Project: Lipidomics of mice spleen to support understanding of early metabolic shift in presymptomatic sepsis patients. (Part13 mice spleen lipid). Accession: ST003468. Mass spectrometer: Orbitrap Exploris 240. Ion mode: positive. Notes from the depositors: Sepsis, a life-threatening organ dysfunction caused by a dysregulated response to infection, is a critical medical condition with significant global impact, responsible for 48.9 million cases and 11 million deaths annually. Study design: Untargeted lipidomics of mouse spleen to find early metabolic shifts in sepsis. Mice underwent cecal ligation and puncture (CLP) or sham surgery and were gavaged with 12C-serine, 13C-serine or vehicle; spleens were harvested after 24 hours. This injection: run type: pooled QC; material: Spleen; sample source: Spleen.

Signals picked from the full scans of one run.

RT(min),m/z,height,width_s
14.63,1204.314,9.1e5,3
14.66,826.712,2.1e5,5
14.66,848.697,1.8e5,7
14.67,709.718,9.2e5,4
14.67,618.619,8.0e5,4
14.67,288.922,6.1e5,211
14.67,1057.276,4.3e5,4
14.67,1056.277,4.1e5,4
14.67,674.585,2.9e5,3
14.67,220.935,2.2e5,112
14.68,1470.429,1.6e6,3
14.68,1484.434,1.3e6,3
14.68,1483.427,6.3e5,3
14.68,1443.166,4.6e5,3
14.68,1443.640,4.1e5,3
14.68,1443.218,3.6e5,3
14.68,1463.327,3.5e5,3
14.68,1446.163,3.0e5,3
14.68,1446.636,2.9e5,3
14.68,1469.423,2.8e5,3
14.68,1442.165,2.7e5,3
14.68,1446.209,2.4e5,3
14.68,1430.378,1.9e5,3
14.68,459.362,1.9e5,5
14.69,846.695,8.3e5,5
14.69,1416.277,3.4e5,17
14.71,896.713,2.8e5,4
14.72,872.710,4.0e5,9
14.74,1357.316,3.1e5,18
14.74,1200.411,2.2e5,3
14.76,1008.364,1.1e6,3
14.76,967.263,3.6e5,3
14.76,966.264,3.3e5,4
14.76,1360.310,1.9e5,17
14.76,996.310,1.8e5,3
14.77,684.651,1.3e6,4
14.77,698.666,5.9e5,4
14.77,846.293,3.7e5,5
14.77,847.293,3.4e5,3
14.77,932.788,2.1e5,7
14.77,904.758,2.1e5,7
14.77,960.821,2.0e5,5
14.77,909.715,1.7e5,7
14.78,607.566,1.2e6,4
14.78,670.634,8.4e5,4
14.78,341.305,7.9e5,4
14.78,715.546,5.3e5,4
14.78,625.577,4.0e5,4
14.78,1371.382,3.8e5,4
14.78,1288.103,3.2e5,3
14.78,709.527,3.2e5,4
14.78,705.518,2.6e5,5
14.78,732.541,2.1e5,5
14.78,935.731,2.0e5,6
14.78,668.619,1.9e5,5
14.78,1472.336,1.9e5,7
14.78,777.517,1.8e5,3
14.79,930.773,2.7e5,7
14.79,893.720,1.9e5,9
14.79,986.838,1.8e5,6
14.83,688.639,3.7e5,4
14.83,638.650,2.2e5,7
14.83,919.736,1.9e5,9
14.84,1209.292,6.9e5,5
14.84,1304.421,6.4e5,3
14.84,1291.421,4.2e5,3
14.84,1303.418,4.1e5,3
14.84,634.647,4.1e5,7
14.84,1368.183,3.5e5,4
14.84,707.739,3.4e5,3
14.84,1290.419,3.2e5,3
14.84,914.783,2.4e5,10
14.84,908.791,2.0e5,8
14.84,888.765,2.0e5,9
14.84,1160.183,2.0e5,3
14.85,1318.455,1.8e6,3
14.85,1326.322,4.9e5,5
14.85,802.389,2.7e5,4
14.85,1424.247,2.6e5,3
14.85,638.691,1.9e5,4
14.87,1458.232,6.6e5,11
14.87,798.640,2.6e5,10
14.87,676.661,2.0e5,3
14.88,689.569,2.0e5,13
14.89,980.279,1.8e6,4
14.89,1278.333,5.8e5,3
14.89,684.614,4.4e5,15
14.89,1335.395,2.4e5,3
14.89,1036.341,2.1e5,3
14.89,1334.394,1.8e5,4
14.90,688.601,7.0e5,4
14.91,709.720,4.9e5,4
14.92,964.338,5.3e5,3
14.93,828.650,2.5e5,3
14.93,942.813,1.9e5,10
14.93,968.827,1.9e5,9
14.94,1308.216,1.4e6,5
14.94,738.550,1.2e6,23
14.94,732.617,1.1e6,5
14.94,800.716,6.4e5,7
14.94,788.678,6.0e5,7
14.94,786.700,5.0e5,7
14.94,753.546,4.2e5,7
14.94,757.649,3.9e5,8
14.94,1420.166,1.9e5,3
14.95,1364.279,5.3e5,5
14.97,1146.327,2.8e5,5
14.98,833.584,1.6e6,4
14.98,793.614,3.0e5,3
14.98,740.554,2.1e5,10
14.99,1218.366,1.6e6,3
14.99,840.686,7.7e5,4
14.99,816.603,5.1e5,5
14.99,794.620,3.9e5,4
14.99,710.629,3.2e5,4
14.99,766.692,1.9e5,4
14.99,715.585,1.7e5,4
15.00,1400.266,5.8e5,16
15.00,1444.402,3.5e5,4
15.00,1442.401,2.4e5,4
15.00,1275.431,2.0e5,3
15.01,736.645,1.8e5,5
15.04,1082.383,8.9e5,4
15.04,1040.283,2.3e5,3
15.04,620.707,1.8e5,3
15.06,1398.267,4.0e5,17
15.06,1043.279,2.2e5,3
15.07,652.661,7.9e5,4
15.07,674.643,2.9e5,4
15.07,1364.437,1.9e5,3
15.07,1298.349,1.9e5,7
15.08,1393.475,1.9e6,3
15.08,1392.474,1.3e6,4
15.08,1365.438,2.9e5,3
15.08,745.547,1.7e5,5
15.09,839.670,5.4e5,4
15.09,838.670,3.8e5,4
15.09,920.314,3.6e5,3
15.09,1378.442,3.1e5,5
15.09,813.759,1.9e5,5
15.10,890.780,2.6e5,9
15.10,1338.309,2.3e5,9
15.10,826.671,2.3e5,5
15.11,1249.250,3.8e5,7
15.11,853.681,3.1e5,5
15.12,1353.348,4.0e5,3
15.12,1352.346,2.5e5,3
15.12,1414.974,2.1e5,5
15.12,874.726,2.1e5,7
15.12,1464.992,1.9e5,7
15.13,926.759,3.6e5,3
15.13,875.653,2.5e5,4
15.13,664.661,2.3e5,6
15.13,871.696,2.1e5,3
15.15,1250.249,4.4e5,7
15.15,895.736,2.1e5,9
15.16,1248.249,3.9e5,7
15.16,921.751,2.2e5,9
15.17,1491.008,8.5e5,5
15.18,1054.297,1.2e6,4
15.18,1445.945,2.9e5,5
15.18,1110.361,2.3e5,3
15.18,918.809,1.9e5,7
15.19,1440.991,1.4e6,5
15.20,757.649,5.7e5,6
15.21,1293.386,1.1e6,3
15.21,1292.385,7.4e5,3
15.21,1038.357,3.2e5,3
15.21,944.828,3.1e5,7
15.21,916.797,2.8e5,8
15.21,970.844,2.7e5,9
15.21,972.858,1.9e5,7
15.21,992.881,1.7e5,4
15.22,1471.960,1.1e6,4
15.22,1449.980,6.5e5,4
15.22,675.591,3.6e5,4
15.22,670.635,3.2e5,4
15.22,936.823,2.9e5,5
15.22,1493.933,2.6e5,4
15.26,841.246,2.0e5,3
15.28,906.850,2.0e5,9
15.29,1466.493,1.1e6,3
15.29,1493.022,7.1e5,5
15.29,1452.459,4.2e5,4
15.29,1451.457,2.3e5,3
15.29,1438.455,1.8e5,3
15.30,1156.402,6.2e5,4
15.31,712.645,3.6e5,13
15.32,768.708,2.2e5,14
15.32,717.601,2.1e5,10
15.37,994.331,1.8e5,5
15.40,926.760,2.9e5,4
15.40,764.676,2.4e5,6
15.41,870.696,3.3e5,4
15.41,765.095,2.0e5,3
15.42,1128.316,8.6e5,3
15.42,1367.405,5.6e5,4
15.42,878.256,5.2e5,4
15.42,1366.405,3.8e5,4
15.44,1443.007,6.2e5,6
15.44,790.691,2.7e5,6
15.44,798.676,2.6e5,4
15.45,1473.976,7.1e5,5
15.46,756.702,5.3e5,4
15.46,1451.994,4.1e5,5
15.46,1113.377,2.1e5,3
15.46,1112.375,1.7e5,4
15.47,816.708,3.9e5,6
15.47,821.663,2.1e5,5
15.48,1495.038,8.2e5,5
15.48,623.002,3.6e5,4
15.52,1230.421,3.8e5,3
15.54,842.723,3.7e5,6
15.54,898.785,2.2e5,5
15.54,847.678,2.1e5,6
15.58,915.265,1.3e6,3
15.58,868.739,5.4e5,5
15.58,961.818,4.3e5,4
15.58,481.413,3.5e5,4
15.58,873.694,3.0e5,5
15.58,889.669,2.2e5,5
15.61,1440.423,2.3e5,3
15.62,894.755,1.0e6,5
15.62,899.711,5.2e5,5
15.62,950.817,4.4e5,4
15.62,915.684,4.1e5,5
15.66,1202.335,6.0e5,4
15.66,944.770,2.9e5,5
15.66,1445.021,2.8e5,6
15.66,1475.992,2.7e5,5
15.67,1471.038,1.2e6,5
15.69,922.766,1.5e6,4
15.69,908.749,1.4e6,4
15.69,901.648,1.1e6,4
15.69,863.692,3.9e5,4
15.69,1497.053,3.8e5,5
15.69,921.743,2.9e5,3
15.70,745.629,2.5e5,5
15.70,796.740,2.3e5,9
15.71,740.676,4.2e5,7
15.71,822.754,1.9e5,5
15.72,952.274,1.5e6,3
15.72,766.693,3.6e5,5
15.74,1304.440,3.2e5,4
15.75,834.755,1.8e5,5
15.76,792.708,9.1e5,5
15.76,797.663,4.8e5,5
15.76,848.770,4.3e5,5
15.76,813.638,2.8e5,5
15.78,818.723,1.6e6,5
15.78,823.679,8.3e5,5
15.78,874.785,7.8e5,5
15.78,839.656,4.5e5,5
15.78,860.771,3.2e5,5
15.79,920.771,5.1e5,5
15.79,925.726,2.4e5,5
15.79,941.700,2.1e5,5
15.79,976.832,1.9e5,5
15.79,847.753,1.9e5,8
15.81,637.017,3.9e5,4
15.82,849.695,1.6e6,5
15.82,900.801,1.4e6,6
15.82,865.669,1.0e6,5
15.82,886.787,5.9e5,6
15.85,891.684,1.4e6,7
15.85,912.802,8.9e5,7
15.86,927.820,1.1e6,7
15.86,1276.354,4.7e5,4
15.87,989.284,1.6e6,3
15.88,1447.039,2.1e5,4
15.88,754.692,1.9e5,9
15.88,752.749,1.8e5,6
15.89,926.817,1.8e6,7
15.89,938.818,1.6e6,5
15.89,924.801,1.3e6,4
15.89,1473.053,2.5e5,5
15.90,726.643,3.6e5,5
15.91,683.601,1.1e6,9
15.92,721.553,1.3e6,9
15.92,976.833,3.1e5,4
15.92,925.727,3.1e5,5
15.92,1378.458,2.1e5,3
15.93,920.770,7.1e5,5
15.93,989.848,5.6e5,3
15.93,946.786,5.5e5,5
15.93,495.428,4.1e5,3
15.93,741.652,3.3e5,5
15.93,941.699,3.3e5,5
15.93,806.723,2.3e5,7
15.95,832.739,3.2e5,5
15.95,951.743,2.9e5,5
15.95,967.716,2.2e5,5
15.95,1002.848,1.8e5,5
15.99,824.767,6.0e5,9
15.99,858.755,3.4e5,5
16.00,1026.293,1.1e6,3
16.01,884.770,2.8e5,5
16.05,1351.373,5.1e5,4
16.05,1350.373,3.7e5,4
16.06,901.726,5.3e5,5
16.06,917.700,4.5e5,5
16.06,943.715,4.1e5,5
16.06,815.653,3.9e5,4
16.07,794.723,1.5e6,5
16.07,922.786,1.2e6,4
16.07,850.785,8.7e5,5
16.07,799.679,7.8e5,4
16.07,897.774,7.3e5,5
16.07,768.708,6.9e5,7
16.07,927.742,6.1e5,4
16.07,978.848,5.4e5,4
16.07,952.832,5.1e5,5
16.07,836.771,3.5e5,5
16.07,950.812,2.4e5,5
16.07,964.834,2.3e5,5
16.08,810.756,1.9e5,6
16.09,841.668,1.3e6,5
16.09,862.787,1.1e6,5
16.10,887.784,2.3e5,8
16.12,1063.303,9.2e5,3
16.12,900.278,2.7e5,3
16.12,1251.340,1.9e5,3
16.16,203.086,3.8e5,5
16.16,781.580,2.2e5,7
16.16,752.561,2.1e5,6
16.16,459.362,2.1e5,16
16.16,988.720,1.9e5,3
16.16,935.683,1.8e5,4
16.17,202.078,1.8e6,7
16.17,913.797,3.9e5,5
16.17,968.863,3.0e5,4
16.17,982.877,2.9e5,6
16.17,783.727,2.8e5,8
16.17,963.704,2.3e5,3
16.17,962.704,2.0e5,6
16.17,660.489,1.8e5,5
16.18,939.813,3.9e5,5
16.19,838.786,3.0e5,7
16.19,714.619,2.3e5,4
16.20,924.800,8.4e5,6
16.20,922.786,7.0e5,5
16.20,896.770,5.6e5,5
16.20,948.801,4.6e5,6
16.20,978.848,3.7e5,5
16.20,943.716,2.9e5,4
16.20,969.732,1.7e5,5
16.21,782.723,4.6e5,9
16.21,927.743,3.6e5,4
16.21,980.862,3.6e5,6
16.21,952.833,2.5e5,5
16.21,787.678,2.4e5,7
16.21,901.729,2.3e5,4
16.21,966.847,1.8e5,7
16.22,1425.393,4.5e5,4
16.22,1424.391,2.9e5,3
16.22,945.727,2.8e5,15
16.23,808.739,2.4e5,9
16.24,1100.813,1.5e6,3
16.24,1100.312,6.4e5,3
16.25,839.710,2.5e5,7
16.25,936.790,2.4e5,3
16.27,216.923,1.9e5,45
16.28,860.770,7.2e5,5
16.28,865.726,3.9e5,5
16.28,881.700,2.3e5,5
16.29,886.786,5.1e5,6
16.29,891.742,2.6e5,5
16.31,950.815,3.1e5,11
16.32,929.758,3.7e5,13
16.32,981.868,2.4e5,6
16.33,955.851,3.8e5,4
16.33,940.832,2.8e5,3
16.34,898.786,1.3e6,5
16.34,903.742,6.0e5,5
16.34,946.736,1.9e5,5
16.35,1137.321,5.4e5,3
16.35,899.875,4.7e5,4
16.37,884.855,1.5e6,3
16.37,833.748,1.0e6,4
16.37,856.818,9.0e5,3
16.37,855.814,7.5e5,3
16.37,913.894,4.6e5,4
16.37,849.724,4.3e5,3
16.37,902.741,2.9e5,3
16.37,643.485,2.2e5,5
16.37,864.525,1.7e5,4
16.38,796.739,1.7e6,6
16.38,843.684,8.2e5,5
16.38,870.835,7.7e5,4
16.38,973.298,2.9e5,3
16.39,864.801,1.2e6,4
16.39,852.800,9.4e5,6
16.39,801.694,4.7e5,6
16.39,975.298,3.9e5,3
16.39,274.274,2.7e5,11
16.39,764.572,2.4e5,9
16.39,744.653,1.8e5,7
16.40,838.787,4.4e5,3
16.40,817.668,2.5e5,5
16.40,704.516,1.9e5,13
